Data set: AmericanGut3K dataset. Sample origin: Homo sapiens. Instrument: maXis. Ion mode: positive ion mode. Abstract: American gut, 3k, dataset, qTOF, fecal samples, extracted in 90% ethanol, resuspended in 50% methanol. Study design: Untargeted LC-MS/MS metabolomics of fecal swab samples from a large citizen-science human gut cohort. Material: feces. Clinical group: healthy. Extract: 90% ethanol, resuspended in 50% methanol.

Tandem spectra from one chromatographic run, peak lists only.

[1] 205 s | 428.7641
80.0540 19
87.0432 6
89.0582 100
90.0646 5
101.0587 5
102.0658 11
103.0419 9
107.0671 5
111.0691 5
124.0725 5
133.0849 78
154.9283 4
155.0977 15
175.0927 5
177.1115 58
193.0474 7
197.8015 5
199.1197 21
221.1393 21
223.0586 5
224.8782 4
243.1563 10
281.0961 5
284.2000 4
317.6984 4
322.1450 4
412.2469 4
413.2435 5

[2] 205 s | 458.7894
87.0417 4
89.0586 100
101.0579 5
102.0677 6
124.0801 8
131.0668 9
133.0852 89
134.0845 7
144.0770 4
155.0983 11
166.0880 5
177.1121 48
178.1121 4
188.1030 13
197.0606 4
199.1245 23
210.1176 14
221.1364 31
243.1269 7
243.1549 9
265.1573 5
283.1700 8
309.1882 5
310.1890 7
415.2456 4
450.2728 15
457.2370 39
458.7890 8

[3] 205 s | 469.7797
87.0412 11
89.0597 88
117.0940 11
122.0698 8
133.0848 100
144.0738 16
177.1086 54
188.1009 43
210.1138 9
221.1359 31
232.1290 28
233.1327 8
243.1488 11
254.1377 14
265.1679 14
276.1549 13
283.1640 7
375.2038 7
447.2151 8
449.1210 8
450.2744 27
450.7712 7
458.7925 32
459.7910 14
461.2672 64
461.7657 21
462.2747 21
468.2402 9

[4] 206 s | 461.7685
89.0588 100
90.0623 5
131.0630 5
133.0849 86
134.0863 4
135.0990 4
144.0777 26
146.0924 6
155.0979 10
166.0644 4
166.0881 14
175.0962 4
177.1106 56
178.1158 5
188.1018 18
195.1201 4
199.1238 11
210.1131 10
221.1351 22
232.1357 8
243.1522 8
276.1588 4
353.2250 5
375.1988 5
450.2701 5
450.7814 5
459.2776 8
461.7651 5

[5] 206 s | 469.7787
87.0410 7
89.0590 100
90.0614 12
124.0774 8
133.0852 100
144.0754 18
155.0962 19
166.0886 51
177.1114 63
188.1030 44
199.1298 10
210.1179 33
221.1393 50
232.1272 23
243.1541 21
254.1412 28
265.1633 8
266.1682 7
276.1600 9
417.2377 10
450.2713 19
450.7790 16
458.7881 45
459.2949 8
461.2666 41
461.7684 33
462.2678 8
469.7790 15

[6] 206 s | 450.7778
80.0534 14
87.0425 12
89.0592 82
90.0657 5
102.0669 25
111.0654 5
117.0912 4
124.0789 9
133.0842 100
134.0876 9
146.0922 7
155.0993 21
164.1028 14
166.0895 4
175.0934 7
177.1119 62
178.1186 5
185.0960 4
189.0601 4
199.1281 24
206.0701 4
221.1381 21
237.0884 5
239.1426 4
305.0445 4
406.2659 4
444.7658 4
449.2585 4

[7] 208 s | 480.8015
80.0540 18
87.0428 10
89.0584 100
107.0673 5
117.0874 6
124.0819 11
131.0714 6
133.0851 84
134.0848 8
144.0767 8
146.0905 5
155.0994 18
166.0912 27
177.1107 36
178.1133 7
188.1023 12
199.1265 24
210.1197 5
219.1222 5
221.1371 20
232.1287 5
254.1429 10
265.1636 15
397.2288 7
428.2588 5
472.2792 8
479.2475 31
480.8015 5

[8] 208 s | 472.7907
80.0541 16
89.0584 77
102.0679 17
103.0406 6
117.0905 5
124.0787 5
133.0867 100
134.0881 6
146.0919 4
155.0982 22
166.0884 6
175.0955 5
177.1118 49
188.0999 5
191.0903 3
195.1256 5
199.1276 37
221.1376 10
222.1431 3
243.1540 5
254.1414 5
265.1619 7
283.1736 10
392.0742 4
450.6543 4
462.2617 6
470.2539 5
470.2972 6

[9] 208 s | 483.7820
80.0550 24
87.0453 6
89.0591 83
90.0599 10
102.0659 15
111.0719 5
124.0802 12
133.0853 100
144.0492 5
144.0766 9
155.0993 17
157.0839 7
164.1030 5
166.0895 18
177.1104 40
178.1177 6
188.1020 18
199.1246 9
210.1293 6
221.1339 26
243.1475 14
254.1453 7
265.1661 5
283.1684 5
298.1709 6
441.2715 6
473.3053 5
481.2971 8

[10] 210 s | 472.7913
80.8793 13
87.0416 15
89.0579 79
90.0629 9
102.0669 12
109.0561 8
111.0712 6
124.0822 12
133.0850 100
134.0843 18
146.0923 12
151.0780 6
155.0974 24
160.1120 9
175.0939 6
176.8735 11
177.1094 59
193.0504 10
199.1299 10
221.1408 16
243.1522 8
251.9002 6
265.1654 9
292.9882 7
309.1945 14
371.2344 7
466.2857 10
470.7821 7

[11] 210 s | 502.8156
89.0594 100
102.0679 24
113.0527 5
117.0888 6
124.0797 10
125.0542 5
133.0852 67
155.0987 9
166.0885 17
175.0953 9
177.1107 43
188.1018 16
197.1134 5
199.1221 9
210.1070 5
221.1370 14
221.1596 6
232.1258 7
239.1502 6
243.1240 9
243.1494 24
265.1574 6
295.6925 5
327.1992 7
397.2375 8
494.2981 12
494.8022 6
501.2575 30

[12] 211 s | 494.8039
89.0590 90
102.0678 12
103.0349 6
104.0419 7
117.0949 5
124.0799 14
133.0842 100
134.0886 11
146.0925 8
149.0231 7
155.0958 15
166.0906 8
175.0968 7
177.1115 72
199.1249 14
221.1372 30
222.0414 6
232.1111 6
232.1286 9
243.1489 13
254.1402 11
264.9219 6
265.1686 8
291.3403 5
485.8105 6
491.7826 5
492.8049 5
493.2946 7

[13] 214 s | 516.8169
87.0423 23
89.0585 87
102.0659 14
103.0416 7
111.0754 5
117.0903 6
124.0792 7
133.0853 82
134.0864 13
142.9290 5
146.0923 11
149.0260 6
155.0973 41
161.0650 6
177.1103 100
188.0982 5
199.1037 6
199.1254 25
201.1100 6
221.1349 35
236.0298 6
237.0775 6
265.1653 10
281.0898 5
318.1119 5
352.7167 5
490.0016 5
510.3085 7

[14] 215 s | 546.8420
80.0550 8
87.0419 10
89.0589 75
133.0852 100
134.0887 7
144.0748 11
155.0994 11
166.0876 9
175.0944 8
177.1113 56
188.1025 10
199.1233 17
200.1255 6
208.1387 8
210.1106 7
221.1367 23
232.1339 10
243.1506 16
265.1641 15
274.1855 5
276.1559 12
295.6913 6
309.1838 5
415.2520 5
538.3337 10
538.8267 10
545.2837 24
546.8431 19

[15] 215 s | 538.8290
80.0546 18
89.0590 73
90.0621 4
102.0667 9
111.0706 8
117.0879 8
124.0780 8
133.0852 100
134.0893 8
146.0924 6
155.0987 22
168.1014 5
175.0942 6
177.1123 51
188.1046 5
193.0497 6
199.1234 23
221.1382 25
243.1496 10
265.1677 6
283.1763 5
287.1763 5
298.1688 5
519.2487 5
527.8195 4
528.3089 4
536.3217 5
536.8241 4

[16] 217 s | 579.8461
87.0410 9
89.0582 69
133.0851 100
134.0879 9
144.0738 23
149.0219 12
155.0997 12
166.0894 9
177.1127 43
188.1039 7
193.0473 16
194.0505 8
210.1183 9
221.1391 12
232.1265 12
237.0769 14
254.1445 9
560.3380 8
560.8412 16
563.2667 10
568.8599 32
569.3624 14
571.3325 34
571.8310 27
572.3517 14
577.3705 41
577.8383 8
579.8445 65

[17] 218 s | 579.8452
80.0549 18
87.0438 15
89.0580 100
133.0841 100
134.0871 12
144.0740 15
155.0994 14
166.0872 17
177.1125 93
193.0506 21
199.1234 11
210.1185 11
221.1353 42
232.1299 18
237.0753 10
243.1490 25
254.1413 21
265.1654 22
298.1653 11
560.8442 19
563.2604 11
568.8538 43
569.3586 44
571.3338 46
571.8327 55
577.3677 37
577.8649 24
579.8438 86

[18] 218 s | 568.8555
80.0550 10
87.0426 21
89.0588 70
103.0361 9
117.0877 24
124.0790 11
131.0690 10
133.0847 100
144.0748 11
146.0921 7
155.1008 16
177.1118 50
178.1161 7
188.1018 12
199.1230 15
207.1354 7
221.1374 42
243.1489 18
254.1416 7
265.1629 11
276.1613 6
310.2029 7
317.7068 6
353.2157 9
371.2338 8
397.2410 11
567.2963 7
568.8542 10

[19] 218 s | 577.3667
89.0583 73
103.0391 10
111.0669 8
133.0852 100
144.0703 8
166.0932 22
177.1127 31
188.1087 10
193.0513 13
221.1392 30
237.0782 13
254.1399 19
265.1631 23
276.1525 15
297.1452 8
320.1750 15
397.2392 10
419.2351 8
560.3339 14
560.8289 10
560.8680 11
568.8590 38
569.3585 43
569.8627 10
571.3295 18
571.8348 10
575.8459 8
577.3689 39

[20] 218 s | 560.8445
80.0527 8
89.0579 31
109.0686 5
133.0835 100
134.0892 7
146.0891 5
155.1005 8
175.0920 8
177.0771 5
177.1113 80
178.1118 9
199.1226 31
203.0662 5
221.1367 33
222.1441 6
232.1324 8
241.1392 5
243.1202 7
243.1518 20
265.1685 12
266.1880 5
309.1812 7
327.1979 9
353.2284 5
356.1903 5
544.2512 5
553.8546 6
558.3402 5

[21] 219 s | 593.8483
87.0426 8
89.0581 100
102.0669 6
117.0905 5
133.0851 83
134.0883 6
144.0758 10
155.1003 11
166.0892 13
167.0883 5
168.1060 7
177.1103 33
188.1063 10
199.1246 8
210.1107 16
221.1358 18
232.1266 9
243.1470 16
252.1676 6
254.1378 7
265.1607 8
295.6873 9
298.1767 5
397.2438 5
582.3558 6
583.3679 5
590.8663 7
593.8495 12

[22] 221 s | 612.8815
89.0584 79
117.0895 25
133.0837 100
134.0882 14
155.1006 31
166.0874 16
177.1117 78
178.1132 15
188.1024 26
199.1267 20
210.1175 22
221.1368 45
243.1534 26
254.1417 13
265.1638 20
285.1601 21
287.1779 24
295.6910 23
309.1934 17
343.1641 16
344.1718 23
468.2424 23
469.2510 21
593.3379 13
594.3365 12
604.3683 23
611.3394 60
612.8809 60

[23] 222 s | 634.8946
87.0405 9
89.0586 100
117.0869 12
124.0787 9
133.0850 96
134.0840 14
142.0906 8
166.0863 14
175.0905 9
177.1105 85
178.1163 9
199.1253 17
210.1179 25
221.1366 52
232.1251 11
243.1520 16
254.1440 13
265.1642 26
295.6893 10
309.2031 10
331.1712 14
441.2661 9
626.3630 15
631.3612 11
631.8579 11
632.3713 10
633.3384 31
634.8900 46

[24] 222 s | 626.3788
89.0590 15
133.0842 16
144.0765 4
177.1124 13
199.1225 5
221.1366 5
243.1517 5
245.9392 3
265.1610 4
456.9896 3
540.0084 3
541.0038 6
559.0105 3
615.3573 4
622.0343 3
623.0320 100
623.8736 9
624.0334 24
624.3720 12

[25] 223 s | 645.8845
87.0410 9
89.0602 47
131.0681 11
133.0853 100
146.0905 10
155.0989 8
166.0883 9
177.1093 23
188.1027 19
221.1447 15
232.1277 22
309.1991 9
353.2161 9
415.2686 8
615.8558 8
626.3940 16
626.8759 7
634.8881 15
635.4013 35
635.8901 22
637.3702 32
637.8688 20
638.3765 18
643.2547 8
643.4111 35
643.9087 57
644.0118 32
645.8793 85

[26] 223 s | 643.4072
80.0549 9
87.0423 13
89.0590 57
90.0644 9
117.0877 12
124.0796 27
133.0845 100
134.0912 14
144.0771 13
166.0875 11
177.1120 20
188.1027 14
197.1474 7
221.1375 24
243.1507 11
254.1389 7
265.1636 10
276.1555 11
287.1515 9
295.6853 17
560.3671 7
615.8708 8
634.8918 34
635.3954 21
635.9014 10
637.3682 18
637.8625 8
643.4058 71

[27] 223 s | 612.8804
87.0446 13
89.0582 76
92.1040 9
102.0706 9
117.0898 11
131.0684 9
133.0852 100
146.0894 10
177.1116 54
178.1133 11
199.1238 9
221.1314 16
231.1216 12
243.1509 18
255.2168 10
265.1663 18
287.1711 16
317.7979 9
344.1710 12
468.2411 16
529.3305 11
531.7109 10
593.3339 33
601.3351 11
609.3815 12
611.2958 11
611.3391 36
612.8761 29

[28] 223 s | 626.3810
87.0417 4
89.0588 12
133.0845 14
177.1103 12
221.1394 3
243.1523 5
245.9335 6
246.9171 7
247.9303 3
265.1675 5
287.9485 5
289.9430 3
290.9305 4
393.9721 3
414.9795 3
476.9969 4
541.0102 10
542.0083 3
622.0295 8
623.0310 100
623.8734 4
624.0358 27

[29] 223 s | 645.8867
80.0569 11
89.0590 33
102.0700 8
133.0848 82
134.0894 7
144.0766 8
177.1111 51
188.1032 10
219.1245 7
221.1382 21
232.1297 7
243.1500 14
265.1649 15
276.1522 15
295.6885 9
298.1656 9
349.1898 8
626.3834 6
634.8895 33
635.3998 19
635.8965 16
637.3701 32
637.8802 15
638.3674 6
643.4111 64
643.9105 36
644.0176 9
645.8900 100

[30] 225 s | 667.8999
80.0540 10
87.0426 18
89.0585 77
102.0633 10
131.0696 12
133.0833 74
134.0905 19
144.0744 33
146.0954 16
155.1015 15
175.0941 12
177.1094 54
193.0465 15
199.1231 14
221.1361 29
237.0702 9
317.7048 11
331.1701 10
353.2289 10
656.9111 31
657.4066 25
659.3928 31
659.8868 25
660.3998 10
665.3010 10
665.4268 56
665.9192 43
667.8964 100

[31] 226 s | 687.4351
88.0472 11
89.0583 83
133.0851 95
134.0884 11
144.0712 10
155.0981 20
166.0862 23
177.1116 55
178.1101 15
204.0738 11
221.1374 32
228.9934 11
232.1279 23
317.6954 11
325.1089 15
372.2230 11
464.2184 12
571.3622 11
622.0197 11
678.9161 58
679.3801 17
679.4183 32
679.9122 19
680.4105 16
681.3983 74
681.8958 16
683.3800 13
687.4296 100

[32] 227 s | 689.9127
89.0581 74
131.0677 10
133.0839 85
134.0912 9
146.0983 8
155.0979 9
177.1111 41
188.1014 9
210.1158 11
221.1397 18
232.1283 13
237.0717 9
243.1513 13
370.7388 10
437.2269 9
473.9830 8
487.1469 8
621.7498 9
656.8995 12
678.9225 48
679.4252 38
679.9280 12
681.3945 19
681.9034 13
687.2864 12
687.4301 65
687.9393 58
689.9086 100

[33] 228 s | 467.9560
80.0549 15
89.0585 100
102.0668 10
113.0330 6
133.0844 68
134.0883 13
135.0997 6
146.0945 17
155.0998 29
175.0932 7
177.1115 36
178.1152 7
182.8121 7
188.1047 19
199.0899 7
199.1234 11
204.7734 6
210.1162 15
215.1304 20
221.1370 16
232.1290 16
245.1677 6
254.1029 6
259.1740 7
263.1450 7
298.1706 8
303.1752 6
435.2693 6

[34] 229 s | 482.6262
80.0534 27
87.0453 7
89.0584 78
102.0675 9
117.0945 6
124.0788 20
133.0836 100
134.0872 8
155.0970 14
164.1009 8
166.0897 15
168.1061 8
177.1116 41
178.1136 13
188.1030 8
199.1224 13
205.9573 7
210.1138 6
221.1442 6
232.1276 10
243.1557 9
254.1447 8
265.1686 7
283.1314 6
309.1701 7
342.6982 7
407.1615 6
437.2314 8

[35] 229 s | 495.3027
80.0536 22
87.0421 13
89.0584 77
102.0660 25
124.0788 26
133.0849 100
134.0895 22
144.0760 30
157.0748 10
164.0970 11
166.0901 23
175.0902 10
177.1152 40
188.1028 18
206.7783 9
210.1190 15
221.1211 28
230.1626 12
232.1326 31
254.1356 10
263.1401 10
265.1598 22
277.0958 12
287.1701 16
323.8528 12
422.1010 11
441.2752 12
489.9646 12

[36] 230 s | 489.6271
80.0519 9
87.0413 7
89.0584 84
90.0627 6
102.0650 15
111.0453 6
117.0905 7
124.0795 25
133.0841 100
134.0888 10
144.0750 12
146.0934 24
155.0956 25
166.0584 6
166.0928 18
177.1109 59
188.1028 20
199.1251 12
210.1165 37
219.1230 13
221.1393 36
232.1292 7
243.1534 15
261.1304 11
265.1621 11
276.0610 6
283.1558 6
347.1515 7

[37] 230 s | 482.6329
87.0443 11
89.0580 100
102.0505 9
102.0674 36
103.0374 13
117.0878 14
124.0789 48
133.0849 93
134.0852 13
144.0771 19
146.0945 22
147.0969 9
155.0991 18
164.1052 21
166.0913 11
175.0961 13
177.1121 80
188.1030 33
189.1055 10
199.1255 31
210.1129 35
221.1372 26
222.1384 9
232.1276 9
243.1494 19
265.1635 16
287.1797 9
475.2845 9

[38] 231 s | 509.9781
87.0428 7
89.0580 100
92.0755 8
102.0669 30
115.0750 9
117.0869 13
122.0621 8
124.0784 11
133.0847 58
144.0767 20
146.0918 17
155.0965 47
166.0897 31
167.0898 11
168.1070 15
175.0906 18
177.1102 76
178.1124 17
188.0774 10
188.1035 8
199.1248 11
210.1143 18
215.1263 11
221.1371 14
232.1326 15
243.1509 10
265.1608 24
481.2491 9

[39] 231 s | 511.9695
80.0560 10
87.0362 9
89.0587 100
102.0667 12
117.0891 9
131.0697 10
133.0829 74
144.0766 19
146.0944 18
155.0991 24
166.0877 53
168.1063 30
177.1120 69
188.1066 32
199.1250 19
210.1178 11
215.1254 13
221.1354 35
232.1333 26
239.1537 13
243.1585 9
254.1416 14
263.1366 11
265.1754 21
276.1580 13
309.1976 13
481.2580 9
506.2803 13

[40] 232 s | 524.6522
87.0441 11
89.0584 100
102.0665 15
133.0845 96
134.0865 18
155.0983 15
156.0988 10
164.1047 12
166.0886 21
177.1102 57
179.1242 10
188.1069 38
192.1011 11
199.1263 16
210.1143 19
219.1238 13
221.1424 28
232.1291 42
243.1569 23
250.8055 9
270.8374 9
279.8214 15
283.1736 11
300.1918 10
320.1754 12
513.3043 15
520.6395 19
521.9379 12

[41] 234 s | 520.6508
80.0530 27
87.0409 13
89.0583 91
90.0633 9
100.9600 8
102.0661 26
124.0804 23
131.0675 9
133.0832 100
146.1022 9
155.1024 15
166.0884 10
168.1072 17
173.0778 8
177.1119 68
178.1160 9
195.0976 8
199.1025 10
199.1199 10
219.1020 7
221.1363 31
242.1532 7
263.2003 7
273.1588 8
316.8551 8
355.2392 9
423.2139 9
504.3235 7

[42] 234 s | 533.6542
79.0876 8
87.0425 21
89.0591 91
90.0637 12
102.0667 7
124.0783 10
133.0856 86
146.0926 21
155.0992 17
166.0899 25
168.1065 20
177.1099 100
188.1010 17
199.1250 34
210.1134 11
221.0835 6
221.1368 12
232.1278 9
234.1550 14
243.1445 13
253.0799 8
258.1480 9
265.1696 9
283.1704 8
300.1933 8
307.1710 7
358.8956 7
471.7526 7

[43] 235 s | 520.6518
80.0535 17
87.0422 11
88.9789 9
89.0583 61
102.0669 21
117.0842 9
124.0801 40
131.0680 13
133.0861 100
134.0876 17
144.0764 14
146.0920 25
155.0978 79
159.1005 9
168.0754 10
168.1031 11
176.0962 8
177.1105 69
178.1202 9
221.1338 23
243.1474 15
244.1626 11
257.8304 13
285.8142 9
287.1666 9
338.9513 14
467.1012 9
512.3096 9

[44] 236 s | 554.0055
80.0522 19
87.0416 10
89.0586 100
119.0827 11
124.0800 27
125.0804 9
131.0698 15
133.0845 54
155.0726 12
155.0982 22
166.0825 11
175.0965 15
177.1128 75
188.1028 18
215.1308 13
220.1405 8
221.1394 38
235.7998 9
243.1457 8
254.1465 9
265.1676 9
279.8260 8
288.1704 9
297.1497 10
366.2224 9
508.7686 10
543.3196 12
551.2853 11

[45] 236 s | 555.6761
89.0583 83
102.0670 34
105.9889 14
115.0738 11
118.0977 12
122.0644 11
124.0792 15
125.0951 11
133.0846 82
144.0669 15
155.1006 32
166.0943 15
175.0946 27
177.1118 100
178.1105 12
208.1345 16
211.1193 14
215.1310 27
221.1364 67
236.0350 15
254.1393 16
265.1657 41
283.1750 11
288.1772 11
337.2049 13
415.2502 11
439.2519 17
543.0069 11

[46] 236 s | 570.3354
89.0591 100
102.0699 19
124.0774 19
133.0849 73
134.0898 9
144.0766 13
155.0990 10
159.1034 8
166.0885 11
177.1110 12
188.1050 29
199.1255 16
221.1332 25
232.1258 9
257.8067 7
283.1790 8
285.8383 7
300.1967 10
309.1867 8
336.8751 7
369.2358 7
407.1500 7
556.2842 8
563.3381 9
564.6504 10
565.0137 8
565.0692 7
565.3280 10

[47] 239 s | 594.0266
87.0412 15
88.0477 7
89.0582 60
102.0659 7
103.0348 7
103.0672 7
117.0903 22
133.0853 100
134.0895 10
139.1175 10
146.0972 7
155.1009 23
166.0893 11
177.1106 47
219.1154 14
221.1358 34
243.1573 8
265.1617 10
303.1729 15
314.8668 7
322.2019 8
347.1699 11
369.7393 9
391.1868 7
508.9619 10
535.2009 8
538.1829 8
552.3373 9

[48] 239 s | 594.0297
80.0562 8
89.0585 100
102.0659 22
113.0586 8
126.0487 10
131.0693 11
133.0846 49
144.0791 15
155.0981 15
166.0859 7
168.1038 20
177.1109 47
186.1168 8
187.0553 11
199.1230 19
202.0617 7
221.1342 25
222.1387 15
223.1535 8
232.1283 35
254.1581 12
272.1785 8
283.1495 8
291.1925 8
401.3499 10
564.4554 7
569.3083 10
592.3620 15

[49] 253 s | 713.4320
95.0807 7
117.0690 7
121.0695 9
135.0784 8
135.1152 12
136.0856 7
147.0791 7
177.1135 12
203.1479 11
205.1245 10
213.1222 9
223.1090 7
241.1154 7
265.1586 8
279.1504 8
293.2056 8
311.1966 19
326.1888 7
339.1932 100
340.2009 15
353.2194 9
357.2073 79
358.1707 8
358.2120 28
590.2842 7
640.2337 7
646.9922 7
710.4106 10

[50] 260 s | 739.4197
89.0576 11
95.0879 8
164.1071 6
177.1096 9
183.1104 8
194.0763 7
201.1599 8
206.1169 7
210.1086 7
235.1509 6
265.1738 12
285.1068 6
307.7523 7
322.1595 7
329.1254 7
332.9568 8
334.9989 8
341.1675 8
359.2258 7
381.2043 100
382.2036 14
396.1770 6
415.1198 7
577.9852 8
609.6137 8
648.3819 10
707.3550 7
737.4543 8

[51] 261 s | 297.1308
95.0499 6
95.0857 14
97.0646 9
129.1029 9
135.1166 7
199.1325 6
205.0986 8
212.0679 14
217.7658 8
237.1113 10
239.1440 8
283.8081 5
297.1307 100
